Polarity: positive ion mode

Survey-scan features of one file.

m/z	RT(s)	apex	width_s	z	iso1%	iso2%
261.039	75	1.0e1	4	-	-	-
152.056	76	2.7e1	3	-	-	-
147.070	77	1.0e1	5	-	-	-
148.056	77	2.4e1	6	-	-	-
115.040	78	2.6e1	5	-	-	-
113.966	78	2.1e1	4	-	-	-
112.050	78	2.3e1	3	-	-	-
143.035	78	1.6e1	4	-	-	-
217.952	78	1.2e1	4	-	-	-
383.091	78	1.0e1	3	-	-	-
129.018	79	1.6e1	7	-	-	-
112.960	79	1.0e1	5	-	-	-
152.053	79	1.7e1	5	-	-	-
364.064	80	6.4e1	3	-	-	-
157.010	82	2.4e1	6	-	-	-
322.082	82	1.7e1	5	-	-	-
158.963	83	4.5e1	14	-	-	-
222.057	83	1.9e1	4	-	-	-
141.014	83	1.4e1	5	-	-	-
396.042	83	1.2e1	2	-	-	-
141.958	84	5.3e1	13	-	-	-
127.040	84	1.0e1	4	-	-	-
134.040	85	1.2e1	7	-	-	-
104.055	85	3.9e1	4	-	-	-
263.010	86	1.6e1	3	-	-	-
348.072	86	4.3e1	5	-	-	-
185.005	87	3.8e1	4	-	-	-
113.962	88	2.4e1	14	-	-	-
461.971	88	5.7e1	2	-	-	-
116.070	88	1.0e1	9	-	-	-
125.022	89	6.9e1	2	-	-	-
227.015	89	5.8e1	3	-	-	-
143.034	89	5.1e1	5	-	-	-
111.008	90	7.3e1	4	-	-	-
157.011	90	6.7e1	4	-	-	-
337.585	90	5.6e1	4	-	-	-
439.987	90	4.1e1	3	-	-	-
322.583	90	2.8e1	6	-	-	-
440.981	90	5.4e1	3	-	-	-
147.028	90	5.2e1	3	-	-	-
